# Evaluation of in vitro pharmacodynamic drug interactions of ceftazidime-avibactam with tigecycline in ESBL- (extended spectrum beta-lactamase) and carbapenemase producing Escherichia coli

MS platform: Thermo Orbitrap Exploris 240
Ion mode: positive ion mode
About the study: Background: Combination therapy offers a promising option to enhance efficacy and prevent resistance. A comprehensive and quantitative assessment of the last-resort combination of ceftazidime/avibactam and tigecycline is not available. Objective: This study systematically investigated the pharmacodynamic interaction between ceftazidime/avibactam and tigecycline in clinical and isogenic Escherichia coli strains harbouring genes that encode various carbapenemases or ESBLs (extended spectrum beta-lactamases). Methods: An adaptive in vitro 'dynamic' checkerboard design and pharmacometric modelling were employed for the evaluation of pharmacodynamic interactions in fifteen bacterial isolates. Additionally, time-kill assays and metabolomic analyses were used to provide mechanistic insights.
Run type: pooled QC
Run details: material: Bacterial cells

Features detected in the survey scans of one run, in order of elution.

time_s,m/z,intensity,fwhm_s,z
865,269.1607,6.4e5,13,-
866,191.1199,6.7e5,10,2
867,668.9931,1.2e6,15,1
867,699.8514,9.2e5,13,2
867,189.1233,9.2e5,159,-
868,590.8065,1.0e6,15,2
868,613.3297,5.8e5,24,-
869,190.6182,3.4e6,11,1
869,391.1936,2.4e6,8,1
869,322.7080,1.3e6,10,2
869,419.2374,6.5e5,8,-
869,199.1315,7.1e6,10,2
869,360.1989,2.7e6,7,1
869,319.1723,1.1e6,6,1
870,89.1073,2.5e6,4,-
870,397.2691,8.6e5,8,-
872,416.2979,7.6e6,8,1
872,208.6526,5.1e6,9,2
872,89.1072,3.1e6,8,1
872,314.0981,1.8e6,9,1
872,74.0599,1.1e6,42,-
872,397.2420,1.0e6,5,-
873,277.1525,1.1e6,6,-
873,251.1664,7.2e5,7,2
874,551.3031,2.6e6,5,1
874,305.1585,1.6e6,6,-
874,298.1371,7.4e5,9,-
874,607.3153,7.3e5,5,-
875,259.1288,6.9e5,7,-
875,361.1829,6.1e5,7,-
876,147.1127,6.3e6,21,-
876,266.1661,1.7e6,16,-
876,639.8122,1.2e6,9,2
877,222.6557,9.1e5,7,-
878,218.1499,4.9e6,6,1
879,276.1659,2.3e6,7,1
879,216.1342,1.3e6,6,1
879,235.1423,9.5e5,6,-
880,72.0807,7.5e6,6,-
880,86.0963,7.3e6,9,-
880,70.0650,4.1e6,58,-
880,363.1874,7.8e5,6,1
880,118.0862,4.6e6,17,-
881,291.1661,9.5e5,8,1
881,257.0533,7.2e5,8,-
881,240.0502,6.3e5,8,1
882,828.9035,8.0e5,14,-
884,531.3247,1.1e6,15,-
884,427.0951,1.0e6,6,-
884,494.2462,8.7e5,13,2
884,503.3186,8.6e5,7,1
884,402.2096,6.4e5,7,1
885,275.1714,3.1e6,6,1
885,303.1774,2.7e6,6,1
885,828.4020,9.8e5,14,-
886,388.2918,1.1e6,8,1
886,287.0638,6.9e5,9,-
887,86.0963,6.6e6,10,-
887,316.6899,2.3e6,9,2
887,632.3721,6.3e5,10,1
888,248.1604,4.0e6,6,1
889,480.2392,1.2e6,12,3
890,719.8546,2.0e6,13,2
890,573.2887,6.3e5,9,1
891,262.1397,4.9e6,6,1
891,84.0807,9.6e5,5,-
891,287.1482,8.5e5,8,2
891,433.2040,8.3e5,6,1
892,290.1458,5.8e6,6,1
892,374.2761,1.8e6,7,1
892,416.2980,1.7e6,7,1
892,208.6526,1.4e6,9,2
892,235.1419,5.9e5,6,1
893,217.1182,1.2e6,6,1
893,377.1666,7.6e5,6,1
893,405.1980,6.7e5,7,1
893,431.2360,6.4e5,6,1
894,86.0963,6.8e6,5,-
895,445.3132,6.6e5,8,1
895,513.2722,6.5e5,9,2
897,261.1557,1.1e6,6,-
897,436.7327,8.7e5,13,1
897,289.1618,6.8e5,6,1
899,86.0963,7.3e6,9,-
899,120.0654,2.7e6,6,-
899,361.1829,2.1e6,6,1
899,132.0654,1.4e6,7,-
902,120.0654,2.5e6,4,-
904,281.1514,7.7e5,6,1
905,434.1769,8.0e5,6,1
905,304.1614,5.9e6,6,1
906,187.1077,1.3e6,7,1
906,315.7002,6.6e5,9,2
907,276.1552,7.2e6,7,1
907,174.1349,3.6e6,6,1
908,86.0963,6.9e6,4,-
908,147.1127,4.2e6,24,-
908,72.0807,3.7e6,9,-
908,120.0654,2.7e6,12,-
908,132.0654,1.5e6,14,-
909,363.1874,6.6e5,7,1
910,325.1605,1.1e6,7,1
910,391.1824,9.3e5,7,1
911,555.2883,7.9e5,10,2
912,732.8539,7.7e5,19,2
912,290.1458,7.4e5,6,1
914,194.6495,1.7e6,7,2
914,488.5710,9.0e5,18,3
915,146.1287,2.1e6,4,1
915,473.3444,1.4e6,10,1
915,732.3522,9.4e5,20,-
916,90.0548,3.4e6,4,-
919,86.0963,7.1e6,14,-
919,72.0807,3.8e6,16,-
919,90.0548,3.3e6,12,-
919,132.0654,1.5e6,5,-
920,489.3393,7.9e5,8,1
921,262.1509,1.2e6,6,1
921,494.2461,1.0e6,7,2
922,517.3341,2.3e6,7,1
922,499.7541,7.7e5,9,2
922,259.1708,5.9e5,6,2
923,383.2400,2.2e6,7,1
923,106.0498,9.3e5,78,-
924,132.0654,1.5e6,13,-
924,84.0807,7.1e5,14,-
924,479.9194,6.2e5,10,3
925,436.7145,9.6e5,13,2
925,703.0183,7.9e5,21,3
925,433.2292,6.5e5,8,1
925,832.3916,5.9e5,15,2
926,234.1447,3.5e6,6,1
927,118.0862,4.8e6,43,-
928,70.0650,4.0e6,11,-
929,555.2639,7.3e5,16,3
931,166.0861,6.1e6,118,-
931,72.0807,3.8e6,6,-
931,120.0654,2.9e6,12,-
932,462.2564,1.8e6,10,2
932,416.2979,1.1e6,10,1
933,273.0482,1.5e6,10,1
933,215.6478,1.5e6,7,2
933,381.2245,1.1e6,7,1
933,208.6526,7.1e5,9,2
936,118.0861,5.3e6,12,-
936,70.0650,3.7e6,5,-
936,90.0548,3.6e6,10,-
936,120.0654,2.7e6,6,-
937,547.2908,8.7e5,13,2
938,527.2813,6.5e5,17,3
938,293.1355,6.1e5,8,1
939,147.1127,3.6e6,25,-
939,194.6494,3.5e6,5,-
939,583.3018,8.4e5,11,1
940,86.0963,7.2e6,24,-
940,150.0582,3.5e6,80,-
940,84.0807,7.4e5,57,-
940,250.1219,6.2e5,6,-
941,582.2989,4.1e6,10,2
941,618.8070,8.9e5,10,2
941,186.1362,4.4e6,5,2
941,704.8493,6.0e5,10,2
942,72.0807,3.9e6,15,-
943,70.0649,3.3e6,6,-
944,402.2822,2.2e6,8,1
944,201.6447,1.2e6,7,2
947,90.0548,3.7e6,11,-
947,120.0654,2.7e6,17,-
948,458.7276,6.0e5,8,2
953,106.0497,9.3e5,13,-
954,72.0806,3.4e6,6,-
955,526.2979,4.2e6,10,1
956,70.0649,2.9e6,5,-
956,263.6528,8.2e5,10,2
957,179.1284,5.2e6,6,2
957,396.2580,7.3e5,8,-
958,70.0650,3.4e6,3,-
958,381.2243,2.6e6,7,1
958,246.1811,1.5e6,8,1
958,375.2731,1.5e6,8,-
959,120.0654,2.6e6,7,-
959,461.3080,7.6e5,7,-
959,191.1158,6.7e5,7,-
960,225.1444,6.2e5,7,-
961,86.0964,6.5e6,7,-
961,147.1127,3.3e6,12,-
963,72.0807,3.7e6,6,-
964,118.0861,4.9e6,16,-
965,90.0548,3.4e6,18,-
965,72.0807,3.5e6,13,-
966,123.0849,8.6e5,5,-
967,402.2823,5.2e6,7,1
967,201.6448,3.9e6,7,2
967,284.1716,1.3e6,9,1
968,147.1127,2.9e6,11,-
969,118.0861,4.9e6,5,-
971,234.0607,3.3e6,6,1
971,146.0447,9.7e5,7,-
971,216.0501,7.6e5,6,-
971,674.8386,7.5e5,18,2
